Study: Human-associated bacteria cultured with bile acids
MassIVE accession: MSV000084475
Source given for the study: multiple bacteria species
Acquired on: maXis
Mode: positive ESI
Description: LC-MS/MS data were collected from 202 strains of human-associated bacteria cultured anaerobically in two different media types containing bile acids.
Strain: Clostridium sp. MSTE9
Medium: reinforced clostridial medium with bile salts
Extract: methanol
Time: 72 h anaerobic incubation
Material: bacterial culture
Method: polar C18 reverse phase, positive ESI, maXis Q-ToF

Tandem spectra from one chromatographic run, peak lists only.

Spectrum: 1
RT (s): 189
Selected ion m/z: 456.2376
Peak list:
84.0443:0.083
91.0569:0.049
136.0770:1.000
137.0775:0.065
183.1207:0.072
183.1550:0.071
197.1370:0.050
198.1304:0.051
214.0462:0.049
217.1310:0.081
222.1237:0.046
226.1288:0.062
229.1581:0.109
235.1463:0.377
236.1480:0.153
246.1942:0.068
247.1661:0.054
278.9338:0.048
292.1274:0.056
306.1566:0.063
325.6699:0.050
334.6591:0.052
347.1429:0.057
378.6778:0.057
401.1799:0.050
405.2150:0.146
428.2200:0.055
440.1941:0.114

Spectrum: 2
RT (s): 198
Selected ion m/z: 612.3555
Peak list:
86.0979:0.214
118.0861:0.175
120.0859:0.205
129.1046:0.129
136.0767:0.159
167.1179:0.122
171.1512:0.338
199.1127:0.363
199.1457:1.000
200.1451:0.138
212.1446:0.175
217.1379:0.156
227.1064:0.575
230.1108:0.124
245.1207:0.439
247.1295:0.223
296.1980:0.203
298.2148:0.235
342.1795:0.260
344.1834:0.630
345.1872:0.301
427.2657:0.175
455.2649:0.329
472.2897:0.177
555.3339:0.242
583.3259:0.531
584.3270:0.241
603.2896:0.124

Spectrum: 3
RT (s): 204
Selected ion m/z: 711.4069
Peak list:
86.0966:0.186
143.0804:0.070
169.1375:0.075
199.1095:0.199
227.1052:0.404
229.1218:0.168
231.1160:0.097
242.1520:0.064
247.1266:0.125
296.1958:0.064
298.1806:0.109
323.1730:0.065
333.0669:0.072
342.1756:0.061
344.1835:1.000
345.1830:0.284
367.2280:0.064
397.2454:0.162
398.2473:0.065
428.2256:0.140
455.2646:0.060
476.2702:0.067
486.2627:0.062
496.3126:0.371
498.3203:0.068
583.3232:0.205
584.3260:0.157
699.4217:0.065

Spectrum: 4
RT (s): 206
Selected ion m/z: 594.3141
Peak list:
86.0979:0.173
114.0938:0.086
120.0794:0.076
121.0823:0.088
136.0775:0.073
181.1022:0.068
197.1298:0.081
209.0926:0.125
213.1622:0.221
217.1316:0.080
227.1010:0.070
234.1354:0.126
241.1534:0.081
242.1561:0.072
245.1129:1.000
246.1171:0.311
265.1768:0.067
314.1855:0.135
342.1802:0.371
343.1855:0.099
358.2124:0.072
427.2696:0.214
455.2668:0.164
456.2675:0.161
472.2895:0.081
555.3302:0.224
583.3279:0.410
584.3343:0.139

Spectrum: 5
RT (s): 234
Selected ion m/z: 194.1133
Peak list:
76.9290:0.107
97.0279:0.075
105.0473:0.085
107.0501:0.891
107.9279:0.077
113.9431:0.088
123.0785:0.066
130.8888:0.068
131.9721:0.090
134.0778:0.098
135.0445:1.000
136.0433:0.062
162.0739:0.056
167.0850:0.085
176.9370:0.077
194.1172:0.064

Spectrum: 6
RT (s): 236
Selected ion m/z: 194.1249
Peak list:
82.0368:0.068
82.9796:0.041
88.9725:0.072
98.0588:0.048
98.9756:0.049
99.0020:0.042
107.0493:0.269
113.9498:0.057
119.0785:0.085
120.9924:0.042
123.9644:0.051
124.0533:0.037
126.9958:0.040
129.0204:0.073
131.0035:0.062
132.9842:0.059
135.0449:1.000
136.9184:0.040
137.0497:0.051
138.0562:0.040
145.0347:0.037
152.0909:0.040
177.1080:0.049
189.9101:0.041

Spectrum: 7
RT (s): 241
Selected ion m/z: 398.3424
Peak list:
112.9899:0.078
134.9245:0.059
152.9680:0.078
175.9235:0.082
196.9504:0.094
216.9828:0.074
225.0991:0.092
232.9266:0.184
233.9613:0.119
241.9437:0.053
245.0202:0.068
246.1641:0.074
246.8683:0.072
248.9102:0.119
251.0763:0.076
251.9937:0.082
261.1270:0.057
272.9646:0.059
276.3228:0.082
292.9761:0.055
306.9398:0.080
308.8719:0.068
312.9432:0.051
342.0034:0.072
363.1345:0.076
376.9628:0.078
393.0875:0.125
398.3406:1.000

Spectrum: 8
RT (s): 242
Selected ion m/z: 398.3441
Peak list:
98.9744:0.086
99.0432:0.062
112.9927:0.077
115.9620:0.055
131.0015:0.077
148.9669:0.059
158.0108:0.072
160.9256:0.081
168.9765:0.068
188.9185:0.086
192.9399:0.061
195.0826:0.064
195.9387:0.057
202.0850:0.046
217.8786:0.062
219.1761:0.051
232.0480:0.059
245.0348:0.081
245.9323:0.072
264.9430:0.050
267.9583:0.048
268.1288:0.088
274.9642:0.051
295.1030:0.061
300.9466:0.061
326.8813:0.072
347.2496:0.053
398.3439:1.000

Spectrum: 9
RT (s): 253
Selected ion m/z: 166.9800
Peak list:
84.9608:1.000
93.0716:0.104
103.0556:0.574
104.0591:0.058
105.0683:0.071
107.0885:0.047
120.0806:0.360
121.0812:0.087
126.0679:0.047
130.8929:0.037
160.9612:0.048

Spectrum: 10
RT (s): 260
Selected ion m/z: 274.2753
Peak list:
88.0768:0.145
102.0919:0.077
112.9921:0.062
114.9172:0.067
129.1057:0.083
132.9297:0.063
140.0689:0.073
156.8910:0.083
159.9830:0.115
160.9268:0.035
169.9178:0.037
184.9303:0.033
185.1336:0.057
188.9755:0.078
194.8613:0.057
194.9402:0.058
206.1678:0.057
222.8996:0.073
234.9492:0.060
235.0746:0.085
237.9147:0.110
242.0172:0.083
248.9108:0.043
250.9946:0.055
256.2713:0.180
274.2762:1.000

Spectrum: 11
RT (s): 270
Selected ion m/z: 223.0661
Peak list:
84.9621:0.228
98.9780:0.311
116.9288:0.162
130.8894:0.275
144.0014:0.263
149.0139:0.228
150.0273:0.317
151.0268:0.646
152.9551:0.162
154.9468:0.245
155.9807:0.174
158.9706:0.210
159.9386:0.204
162.9216:0.240
163.1348:0.287
169.0359:0.287
180.0513:0.365
180.1447:0.347
183.1134:0.311
190.9892:0.425
191.0028:0.551
191.9976:0.192
207.0336:0.928
208.0340:0.311
209.0142:1.000
210.0113:0.299
215.0222:0.216
223.0661:0.228

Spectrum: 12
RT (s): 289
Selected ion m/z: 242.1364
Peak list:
81.0707:0.197
97.9674:0.195
103.0566:0.114
105.0728:0.366
107.0882:0.148
115.9829:0.117
121.0989:0.129
123.0403:0.176
147.0545:0.117
159.1121:0.131
169.0713:0.119
170.0813:0.362
172.1234:0.148
174.0823:0.248
178.0862:0.123
183.0849:0.225
187.1110:0.144
191.1022:0.140
196.0971:0.142
197.0534:0.155
197.1093:0.239
199.1497:0.136
203.1035:0.273
206.1221:0.210
215.1176:0.331
224.1274:1.000
233.1301:0.358
242.1366:0.203

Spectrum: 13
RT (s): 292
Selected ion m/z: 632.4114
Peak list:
337.2539:0.050
355.2641:1.000
356.2685:0.313
357.2723:0.047
373.2742:0.250
374.2778:0.064
431.2782:0.154
432.2801:0.042
447.2409:0.159
448.2473:0.055
465.2543:0.265
466.2550:0.078
483.2654:0.058

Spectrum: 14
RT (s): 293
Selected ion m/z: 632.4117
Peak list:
337.2544:0.043
355.2636:1.000
356.2670:0.298
357.2734:0.044
373.2738:0.207
374.2793:0.056
429.2334:0.043
431.2800:0.133
432.2833:0.030
447.2424:0.162
448.2494:0.067
465.2540:0.329
466.2545:0.073
483.2645:0.075

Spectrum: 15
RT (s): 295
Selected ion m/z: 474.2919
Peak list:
159.1190:0.063
185.1308:0.043
199.1511:0.054
226.1775:0.061
247.1717:0.073
270.1481:0.068
355.2641:0.957
356.2675:0.304
373.2739:0.064
411.2266:0.046
419.2282:0.073
429.2295:0.104
429.7323:0.041
430.2451:0.058
431.2766:1.000
432.2849:0.276
433.2578:0.040
433.2820:0.044
435.2510:0.093
437.2412:0.098
447.2400:0.469
448.2374:0.124
449.2903:0.063
450.2937:0.118
456.2378:0.042
465.2526:0.551
466.2516:0.206
467.2626:0.052

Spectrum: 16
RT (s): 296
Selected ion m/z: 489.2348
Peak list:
80.9475:0.102
82.9492:0.095
95.0842:0.108
149.1349:0.104
163.1062:0.112
175.0490:0.102
213.1663:0.091
225.1688:0.099
334.6926:0.091
340.1359:0.089
355.2654:0.236
383.2819:0.106
395.2389:0.115
411.2202:0.166
428.0589:0.099
429.2305:0.255
431.2738:0.468
432.2839:0.279
433.2376:0.136
438.7387:0.091
439.2328:0.088
444.7864:0.095
447.2378:0.324
453.2624:0.339
454.2665:0.130
456.2511:0.322
463.2382:0.089
465.2527:1.000

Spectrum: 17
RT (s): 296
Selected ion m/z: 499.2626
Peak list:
115.9580:0.061
127.0891:0.054
181.1056:0.057
200.1481:0.056
225.1649:0.072
247.0743:0.054
255.2055:0.061
263.2000:0.057
265.0688:0.080
311.1668:0.052
317.2197:0.057
355.2690:0.095
364.6599:0.051
371.2745:0.058
402.2135:0.058
409.1656:0.051
417.2334:0.056
435.2487:0.063
447.2384:0.063
453.2611:1.000
454.2592:0.279
455.2646:0.133
456.2545:0.076
465.2490:0.063
469.2386:0.083
471.2739:0.187
487.2560:0.061
495.6741:0.059

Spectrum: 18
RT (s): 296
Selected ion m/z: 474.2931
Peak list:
90.8615:0.069
173.1421:0.038
199.1584:0.066
245.1555:0.043
273.1878:0.047
315.8293:0.037
323.1616:0.062
337.2609:0.116
353.6532:0.049
355.2627:1.000
356.2701:0.137
388.0975:0.061
404.0147:0.040
410.7579:0.049
411.2275:0.073
417.2319:0.129
420.7176:0.038
429.2357:0.048
431.2744:0.956
432.2796:0.066
433.2834:0.075
447.2441:0.240
448.2463:0.072
449.2820:0.054
450.2950:0.057
456.2690:0.051
465.2540:0.581
466.2617:0.101

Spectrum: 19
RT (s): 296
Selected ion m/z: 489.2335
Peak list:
80.9492:0.171
82.9466:0.101
90.9750:0.129
122.9689:0.110
185.1336:0.122
197.0299:0.105
213.1675:0.176
218.1105:0.115
242.1928:0.105
315.1742:0.178
317.1068:0.124
319.2478:0.159
355.2732:0.164
393.2112:0.103
429.2321:0.454
431.2732:0.508
433.2411:0.454
434.2483:0.148
435.2571:0.213
447.2418:0.885
453.1886:0.122
453.2574:0.440
454.2647:0.159
465.2513:1.000
466.2638:0.185
483.2691:0.136
484.2700:0.103
489.2278:0.152

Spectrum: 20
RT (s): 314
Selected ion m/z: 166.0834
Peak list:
83.0616:0.062
84.9606:1.000
91.0612:0.047
102.9738:0.077
103.0579:0.327
104.0589:0.040
105.9947:0.057
120.0797:0.235
124.0854:0.052
124.9942:0.052
125.9967:0.089
126.0803:0.046
145.1040:0.050
161.0090:0.047

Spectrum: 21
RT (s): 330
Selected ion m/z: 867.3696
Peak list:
90.9739:0.070
115.0357:0.061
128.9605:0.104
148.0044:0.063
151.0105:0.052
152.0582:0.066
159.0951:0.057
195.1020:0.055
203.1201:0.084
223.1342:0.057
238.1589:0.067
251.0828:0.072
264.1713:0.055
343.8825:0.064
345.1698:0.061
363.1782:0.060
366.9565:0.073
389.1663:0.075
437.2035:0.121
438.2034:0.067
453.1655:1.000
454.1649:0.312
455.1963:0.090
473.8955:0.055
511.2480:0.060
620.2300:0.060
657.9056:0.069
717.1382:0.066

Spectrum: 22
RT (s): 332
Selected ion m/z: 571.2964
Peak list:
246.8222:0.063
316.9319:0.115
338.8863:0.066
364.9377:0.048
366.8761:0.059
376.8355:0.045
396.0302:0.075
402.9666:0.052
403.9648:0.084
420.8622:0.059
424.8579:0.048
433.1730:0.063
434.8141:0.052
437.1938:1.000
438.1996:0.290
439.1980:0.104
468.0409:0.057
503.4719:0.059
504.0031:0.052
529.2473:0.048
569.3434:0.041

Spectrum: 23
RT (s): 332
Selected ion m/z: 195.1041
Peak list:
85.9461:0.050
95.0498:0.200
98.0601:0.064
106.0630:0.069
107.0524:0.322
122.0381:0.083
125.1061:0.038
135.0461:1.000
147.9446:0.055
149.0657:0.045
170.9674:0.074
180.1008:0.059

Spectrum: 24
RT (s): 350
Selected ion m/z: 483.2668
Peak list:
79.0543:0.092
80.9483:0.067
131.0010:0.099
140.0706:0.113
183.0691:0.136
186.9034:0.062
231.1246:0.092
264.8862:0.085
266.9315:0.074
302.9416:0.069
319.1573:0.101
327.0530:0.055
354.9354:0.124
392.8204:0.085
411.1976:0.115
436.6585:0.092
437.2641:1.000
438.2730:0.458
439.2918:0.117
481.1924:0.087

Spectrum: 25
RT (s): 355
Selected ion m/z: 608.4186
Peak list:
195.1382:0.037
247.1689:0.033
275.2003:0.030
339.2736:0.061
357.2790:1.000
358.2827:0.259
359.2865:0.043
403.2744:0.042
403.7705:0.037
412.2724:0.046
412.7778:0.040
431.2479:0.201
449.2593:0.187
450.2619:0.084
467.2682:0.111
468.2705:0.051

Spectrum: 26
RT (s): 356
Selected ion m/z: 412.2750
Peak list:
81.0711:0.060
105.0692:0.041
107.0868:0.042
119.0871:0.044
121.1036:0.050
135.1180:0.059
147.1175:0.063
149.1342:0.080
161.1315:0.098
163.1501:0.063
175.1475:0.062
187.1485:0.046
189.1310:0.036
202.1689:0.042
207.1426:0.034
210.1622:0.039
215.1800:0.090
217.1941:0.036
221.1557:0.075
247.1705:0.112
261.1855:0.094
275.2052:0.095
339.2752:0.045
340.2719:0.035
357.2812:1.000
358.2828:0.270
359.2892:0.054
395.2309:0.133

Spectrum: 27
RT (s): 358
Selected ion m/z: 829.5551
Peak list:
415.2773:0.032
416.2870:0.044
433.3114:0.034
435.2510:0.050
437.1919:0.143
437.2627:1.000
438.2695:0.268
439.2674:0.031
829.5638:0.037

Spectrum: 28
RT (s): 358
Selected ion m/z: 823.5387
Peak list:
216.9239:0.055
230.1173:0.049
357.2755:0.084
385.1908:0.036
412.9609:0.038
415.2880:0.117
425.2756:0.069
431.2528:0.246
432.2534:0.075
435.2604:0.074
437.1978:0.063
437.2675:0.124
448.2462:0.074
449.2562:0.088
467.1718:0.036
467.2703:0.109
504.0616:0.040
609.3705:0.054
627.3881:0.077
627.8906:0.043
628.3971:0.130
659.0174:0.038
665.3015:0.048
755.5311:0.041
761.0379:0.046
774.9242:0.042
821.5179:0.082
823.5416:1.000

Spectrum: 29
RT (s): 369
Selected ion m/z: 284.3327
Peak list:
80.9482:0.062
109.0969:0.076
157.0244:0.081
159.9674:0.072
225.1437:0.091
243.1333:0.095
284.3336:1.000

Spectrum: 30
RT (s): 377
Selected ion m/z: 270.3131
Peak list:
81.0018:0.063
86.0597:0.152
99.0795:0.094
103.0403:0.089
135.1154:0.083
139.0828:0.112
175.0760:0.092
186.2229:0.302
187.2357:0.105
228.2644:0.058
242.2404:0.065
246.9737:0.072
254.2541:0.094
260.1063:0.085
270.3150:1.000
